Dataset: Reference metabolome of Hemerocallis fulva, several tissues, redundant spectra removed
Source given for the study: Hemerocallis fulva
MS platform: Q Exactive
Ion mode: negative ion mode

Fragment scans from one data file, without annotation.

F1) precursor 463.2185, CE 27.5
(59.0125 22) (71.0125 18) (89.0231 27) (99.0076 7) (101.0232 11)
(149.0446 18) (151.0027 12) (243.0295 12) (255.0295 28) (271.0246 69)
(272.0288 8) (300.0273 100) (301.0344 49) (463.2175 8)

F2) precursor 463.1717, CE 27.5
(59.0125 38) (71.0125 22) (73.0282 8) (89.0231 32) (101.0231 12)
(131.0340 9) (149.0445 100) (173.0445 10) (191.0550 7) (212.1078 10)
(240.0901 11) (255.1136 95) (281.0930 97) (282.0961 8)

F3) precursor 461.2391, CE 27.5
(59.0125 100) (71.0125 8) (73.0282 6) (89.0232 7) (101.0232 9)
(153.1277 7) (197.1178 13)

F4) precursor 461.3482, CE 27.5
(59.0125 100) (443.3164 4)

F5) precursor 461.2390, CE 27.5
(59.0125 84) (71.0125 60) (73.0282 16) (85.0282 15) (89.0231 58)
(99.0075 10) (101.0232 43) (113.0233 21) (119.0339 20) (131.0339 7)
(149.0445 10) (161.0444 9) (329.1967 28) (461.2391 100)

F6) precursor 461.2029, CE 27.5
(59.0125 100) (101.0231 4) (153.1275 13) (179.1067 4) (197.1176 25)

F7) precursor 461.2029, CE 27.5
(59.0125 100) (71.0125 24) (73.0282 14) (85.0282 9) (89.0232 22)
(101.0232 27) (103.0388 9) (113.0233 9) (119.0339 9) (143.0341 8)
(163.0603 18) (193.0500 8) (205.0710 13) (299.0565 7)

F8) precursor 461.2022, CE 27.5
(59.0125 100) (71.0125 5) (87.0074 8) (101.0234 5) (193.0499 13)
(299.0919 7)

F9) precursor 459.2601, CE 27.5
(59.0125 100) (71.0125 15) (73.0281 6) (85.0282 5) (89.0232 6)
(101.0232 9) (113.0233 8) (399.2402 8) (417.2471 6)

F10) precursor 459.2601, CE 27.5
(59.0125 100) (71.0125 6) (101.0233 5)

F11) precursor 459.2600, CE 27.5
(59.0125 100) (325.2016 5)

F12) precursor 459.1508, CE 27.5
(105.0333 5) (123.0441 14) (149.0234 9) (165.0548 100) (166.0584 5)
(459.1503 7)

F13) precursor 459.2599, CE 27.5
(59.0125 100) (71.0125 7) (113.0233 6) (399.2390 5)

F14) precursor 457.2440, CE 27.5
(59.0125 100) (217.0021 5) (291.0184 4)

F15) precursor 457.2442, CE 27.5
(59.0125 100) (71.0125 8) (73.0282 5) (101.0232 6) (113.0232 6)

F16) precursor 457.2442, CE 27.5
(59.0125 100) (71.0125 13) (85.0282 5) (89.0231 6) (101.0232 8)
(113.0232 14) (397.2230 9) (415.2337 8)

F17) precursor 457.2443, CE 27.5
(59.0125 100) (71.0125 9) (89.0231 5) (101.0231 5) (113.0232 5)

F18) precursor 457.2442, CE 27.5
(59.0125 100) (71.0125 17) (73.0281 9) (85.0282 4) (89.0231 7)
(101.0232 10) (113.0232 12)

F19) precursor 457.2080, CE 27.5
(59.0125 100)

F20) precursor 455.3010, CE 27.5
(59.0125 13) (78.9577 30) (152.9950 37) (153.1270 11) (163.1122 8)
(165.0916 9) (165.1276 16) (181.1226 100) (199.1330 50) (209.1178 18)
(215.1291 9) (227.2011 63) (363.2520 21) (381.2639 36)

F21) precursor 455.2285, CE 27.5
(59.0125 100)

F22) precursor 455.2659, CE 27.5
(63.9610 10) (69.8838 12) (81.0334 8) (95.0128 12) (107.0490 19)
(119.0493 18) (121.0652 10) (135.0442 100) (137.0598 31) (147.0442 15)
(182.0573 9) (212.0144 15) (294.1656 31) (326.1557 88)

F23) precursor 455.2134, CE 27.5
(59.0125 73) (71.0125 40) (73.0282 18) (83.0125 16) (85.0283 22)
(89.0232 5) (99.0074 7) (101.0232 47) (113.0233 19) (161.0447 14)
(249.1340 80) (250.1379 4) (395.1921 100) (396.1948 9)

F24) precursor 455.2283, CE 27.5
(59.0125 100) (71.0125 32) (73.0282 13) (83.0125 6) (85.0282 18)
(89.0232 7) (99.0073 5) (101.0232 22) (113.0232 12) (235.1698 17)
(251.1654 6) (395.2067 9) (413.2175 17) (455.2282 87)

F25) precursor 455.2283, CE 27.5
(59.0125 74) (71.0125 31) (73.0281 15) (83.0126 6) (85.0282 15)
(89.0231 7) (101.0232 19) (113.0234 11) (161.0448 4) (235.1698 17)
(251.1651 8) (395.2063 9) (413.2176 19) (455.2282 100)

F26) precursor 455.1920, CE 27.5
(59.0125 100) (71.0125 9) (73.0282 4) (85.0282 7) (101.0232 7)
(323.1502 5)

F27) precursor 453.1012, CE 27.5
(78.9577 81) (110.8979 4) (110.9841 100)

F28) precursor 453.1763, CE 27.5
(59.0125 100) (71.0125 5) (73.0281 4) (101.0232 5)

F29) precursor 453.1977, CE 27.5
(59.0125 100) (71.0125 32) (73.0281 17) (85.0282 11) (89.0231 31)
(101.0232 32) (103.0391 10) (113.0234 9) (119.0339 11) (143.0341 8)
(163.0603 43) (205.0709 12) (321.1552 9) (393.1762 19)

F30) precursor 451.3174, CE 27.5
(59.0125 100) (83.0489 12) (391.2964 36) (392.2988 5)

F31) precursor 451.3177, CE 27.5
(59.0125 100) (83.0490 15) (391.2965 40) (392.2999 5)

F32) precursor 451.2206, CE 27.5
(59.0125 100) (71.0125 25) (73.0282 9) (85.0282 10) (89.0231 11)
(101.0232 19) (113.0234 9) (161.0447 9) (173.0446 9) (275.0925 11)
(276.0955 12) (277.0981 19) (331.1763 9) (349.1863 19)

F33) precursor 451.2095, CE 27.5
(59.0125 24) (93.0333 10) (94.0286 7) (96.0442 27) (134.0367 8)
(150.0550 7) (164.1436 21) (173.0447 12) (190.1230 21) (208.1336 100)
(276.0964 7) (277.0981 11) (335.1612 11) (451.2087 55)

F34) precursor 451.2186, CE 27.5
(59.0125 100) (71.0125 19) (73.0282 8) (85.0283 8) (89.0232 13)
(93.0332 9) (101.0232 15) (134.0364 14) (173.0443 11) (191.0552 25)
(278.1030 11) (331.1768 10) (349.1866 9) (391.1962 8)

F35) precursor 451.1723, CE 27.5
(59.0125 8) (89.0231 9) (136.0758 10) (138.0550 9) (149.0446 36)
(161.0711 5) (214.1233 5) (228.0901 5) (242.1054 9) (257.1294 100)
(258.1329 8) (275.1401 21) (283.1087 15)

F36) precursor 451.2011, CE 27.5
(59.0125 5) (78.9577 5) (95.0490 7) (121.1014 6) (254.2204 5)
(269.0707 11) (354.1002 4) (391.1801 100) (392.1824 9)

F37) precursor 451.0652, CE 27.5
(85.0283 6) (96.9589 53) (135.0441 20) (179.0341 17) (191.0553 100)
(353.0874 39)

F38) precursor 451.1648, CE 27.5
(220.1463 13) (221.1539 8) (236.1051 4) (334.0732 100) (335.0777 10)
(337.1330 8) (351.1120 6) (391.1437 16)

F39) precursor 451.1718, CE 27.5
(59.0125 14) (89.0232 13) (112.0392 11) (121.0523 9) (122.0601 20)
(123.0316 14) (124.0395 13) (136.0758 78) (137.0598 14) (138.0550 100)
(149.0446 29) (184.0608 18) (257.1292 45) (301.1194 17)

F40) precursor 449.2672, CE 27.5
(78.9577 5) (281.2484 100) (282.2520 8) (449.2675 6)

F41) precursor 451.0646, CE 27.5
(85.0282 6) (96.9588 19) (135.0441 15) (179.0341 14) (191.0553 100)
(353.0877 20)

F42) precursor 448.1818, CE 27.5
(59.0125 31) (61.9870 100) (71.0125 6) (89.0231 5) (187.0758 5)
(191.0554 8) (275.0926 17)

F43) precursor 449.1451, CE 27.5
(59.0125 61) (85.0283 9) (93.0333 12) (133.0284 7) (134.0362 12)
(148.0517 8) (173.0448 21) (191.0554 100) (203.1073 21) (213.0914 9)
(231.1022 28) (257.0818 29) (275.0925 74) (449.1457 19)

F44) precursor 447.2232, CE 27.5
(59.0125 61) (71.0125 100) (73.0282 37) (83.0126 13) (85.0282 37)
(89.0231 39) (99.0076 21) (101.0232 61) (113.0232 36) (149.0447 8)
(159.0290 8) (161.0446 60) (315.1807 39) (447.2231 97)

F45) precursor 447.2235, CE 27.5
(59.0125 49) (71.0125 90) (73.0282 34) (83.0125 11) (85.0282 35)
(89.0231 28) (95.0126 7) (99.0075 15) (101.0232 56) (113.0232 32)
(161.0446 34) (211.1332 15) (315.1809 47) (447.2232 100)

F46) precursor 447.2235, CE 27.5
(59.0125 100) (71.0125 10) (85.0283 5) (89.0231 7) (101.0232 8)
(179.0342 11) (191.0553 10) (229.0862 5) (285.0768 4) (387.2027 9)

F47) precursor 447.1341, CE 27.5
(78.9577 44) (96.9684 3) (148.9999 20) (152.9952 2) (158.9244 2)
(179.0108 3) (431.1030 3) (447.1339 100)

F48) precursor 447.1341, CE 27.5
(59.0124 2) (78.9577 49) (96.9683 3) (149.0000 21) (152.9950 5)
(158.9245 2) (179.0106 3) (431.1018 3) (447.1339 100)

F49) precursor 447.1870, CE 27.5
(59.0125 100) (71.0125 27) (85.0283 7) (89.0231 22) (101.0232 16)
(113.0233 10) (119.0337 8) (161.0448 7) (191.0555 18) (207.1020 16)
(223.1337 7) (225.1493 10) (267.1236 24) (447.1862 26)

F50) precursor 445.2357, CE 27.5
(78.9577 19) (110.9841 13) (167.0107 17) (185.0211 4) (277.2171 100)
(278.2207 9) (445.2357 18)

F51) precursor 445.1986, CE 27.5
(59.0125 100) (148.9999 6) (205.1587 5) (355.1677 20) (385.1795 11)

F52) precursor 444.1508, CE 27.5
(57.0332 40) (59.0125 8) (99.0439 19) (101.0232 7) (123.0315 6)
(125.0234 9) (138.0551 100) (300.1088 5)

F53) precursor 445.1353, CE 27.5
(59.0125 75) (71.0125 73) (89.0231 100) (93.0332 13) (97.0283 11)
(99.0075 16) (101.0232 21) (113.0233 12) (125.0233 48) (137.0234 14)
(149.0446 15) (151.0391 93) (233.0661 36) (293.0875 24)

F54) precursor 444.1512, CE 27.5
(57.0332 39) (59.0125 8) (61.9870 6) (99.0440 18) (101.0232 7)
(123.0314 6) (125.0234 8) (138.0550 100) (282.0981 4) (300.1087 4)

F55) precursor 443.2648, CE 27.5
(59.0125 100) (197.1180 5) (309.2066 11)

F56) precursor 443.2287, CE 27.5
(59.0125 100)

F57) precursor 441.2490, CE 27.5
(59.0125 100) (71.0125 6)

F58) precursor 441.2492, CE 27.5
(59.0125 100) (71.0125 10) (73.0282 11) (101.0232 9)

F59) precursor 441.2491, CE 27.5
(59.0125 100) (71.0125 4)

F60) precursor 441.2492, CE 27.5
(59.0125 100) (71.0125 5)

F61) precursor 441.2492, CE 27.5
(59.0125 100) (71.0125 4)

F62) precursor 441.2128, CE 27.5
(59.0125 100)

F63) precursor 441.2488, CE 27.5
(59.0125 100) (217.0024 5)

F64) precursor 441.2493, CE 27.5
(59.0125 100) (71.0125 6)

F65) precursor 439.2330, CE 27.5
(59.0125 100) (71.0125 8) (101.0234 4)

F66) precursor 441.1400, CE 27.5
(59.0125 100) (71.0125 11) (85.0282 5) (89.0231 5) (101.0232 11)
(113.0233 6) (161.0445 6) (251.1132 24) (293.1240 12)

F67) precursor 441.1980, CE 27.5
(59.0125 71) (71.0125 35) (73.0282 15) (83.0126 12) (85.0282 19)
(99.0077 7) (101.0232 49) (113.0233 17) (161.0448 12) (191.0557 12)
(235.1185 85) (236.1223 5) (381.1766 100) (382.1808 9)

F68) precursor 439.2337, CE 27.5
(59.0125 100) (71.0125 4)

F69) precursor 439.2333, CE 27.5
(59.0125 100)

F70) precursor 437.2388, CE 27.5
(59.0125 100) (93.0333 8) (173.0447 24) (191.0554 12) (263.0917 5)

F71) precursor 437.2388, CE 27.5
(59.0125 100) (93.0333 8) (173.0447 24) (191.0554 12) (263.0917 5)

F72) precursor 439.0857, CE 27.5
(78.9577 49) (96.9684 100)

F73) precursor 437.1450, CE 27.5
(89.0384 12) (117.0334 65) (134.0362 9) (135.0442 8) (137.0235 7)
(173.0447 8) (178.0262 11) (191.0555 6) (219.1022 12) (263.0922 100)
(264.0957 7) (437.1451 7)

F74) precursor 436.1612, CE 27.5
(59.0125 9) (93.0334 4) (133.0284 5) (134.0363 88) (173.0447 9)
(191.0552 4) (218.1181 19) (262.1082 100) (263.1145 7)

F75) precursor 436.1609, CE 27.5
(117.0334 6) (133.0285 11) (134.0363 31) (135.0443 10) (173.0450 6)
(178.0263 6) (215.0708 4) (218.1180 39) (262.1082 100) (263.1118 7)
(436.1613 4)

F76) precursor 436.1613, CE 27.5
(59.0125 33) (67.0176 12) (87.0075 20) (93.0334 83) (111.0441 14)
(134.0363 11) (143.0492 12) (173.0447 54) (191.0554 100) (262.1084 13)
(271.0246 18) (299.0197 26) (334.0684 23) (436.1604 67)

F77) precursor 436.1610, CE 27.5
(59.0125 25) (60.9917 7) (67.0176 13) (71.0125 7) (87.0075 21)
(93.0333 100) (111.0440 15) (134.0363 27) (135.0443 10) (173.0447 67)
(191.0555 6) (218.1185 5) (262.1081 10) (436.1608 73)

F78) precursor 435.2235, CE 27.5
(59.0125 80) (71.0125 6) (87.0439 20) (113.0232 5) (183.1381 9)
(195.1382 7) (213.1489 100) (214.1523 6)

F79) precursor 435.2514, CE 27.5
(78.9577 71) (96.9684 6) (152.9949 100) (435.2524 14)

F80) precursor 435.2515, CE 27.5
(78.9577 52) (96.9684 6) (152.9949 100) (171.0056 4) (435.2514 8)

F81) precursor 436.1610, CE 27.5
(59.0125 20) (60.9917 5) (67.0175 14) (69.0333 5) (71.0124 6)
(87.0074 22) (93.0333 100) (111.0440 15) (134.0362 25) (135.0442 11)
(173.0446 67) (191.0553 6) (262.1085 10) (436.1608 75)

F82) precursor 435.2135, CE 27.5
(59.0125 23) (108.0444 9) (164.0708 19) (164.1435 18) (190.1228 20)
(208.1336 100) (209.1372 7) (246.1500 6) (336.1447 8) (355.2019 7)
(387.1916 11) (399.1929 18) (417.2033 6) (435.2134 35)

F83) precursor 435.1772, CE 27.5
(59.0125 45) (108.0443 27) (122.0601 28) (124.0757 69) (136.0758 68)
(168.0657 100) (180.0658 9) (303.1349 50) (304.1389 4) (435.1767 7)

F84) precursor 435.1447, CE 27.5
(59.0125 20) (73.0281 9) (87.0439 100) (141.0182 6) (165.0182 9)
(197.0601 11) (227.0707 8) (239.0709 25) (282.0536 9) (297.0766 8)
(375.0861 8) (405.1386 15) (420.1219 8) (435.1443 48)

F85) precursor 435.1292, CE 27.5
(59.0125 48) (71.0125 14) (87.0074 17) (93.0333 56) (111.0438 9)
(135.0441 8) (159.0441 25) (161.0597 39) (173.0448 48) (181.0492 8)
(191.0553 53) (217.0865 43) (261.0768 21) (435.1290 100)

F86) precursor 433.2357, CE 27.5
(78.9577 56) (96.9684 7) (152.9948 100) (171.0055 4) (433.2359 7)

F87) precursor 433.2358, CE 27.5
(78.9577 68) (96.9684 6) (152.9948 100) (433.2354 13)

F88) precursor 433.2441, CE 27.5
(59.0125 100) (71.0125 7) (101.0232 5)

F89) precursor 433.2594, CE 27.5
(59.0125 18) (117.0334 17) (119.0492 7) (145.0285 100) (146.0319 5)
(287.2227 10) (433.2591 30)

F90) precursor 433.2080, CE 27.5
(59.0125 100) (71.0126 9) (73.0282 18) (83.0125 5) (101.0232 18)
(113.0234 5) (161.0448 4)

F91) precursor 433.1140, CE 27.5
(59.0125 38) (71.0125 9) (93.0333 10) (119.0491 43) (121.0285 9)
(125.0234 13) (151.0027 13) (165.0183 11) (173.0445 11) (193.0136 25)
(313.0717 100) (314.0747 9) (343.0819 25) (433.1134 19)
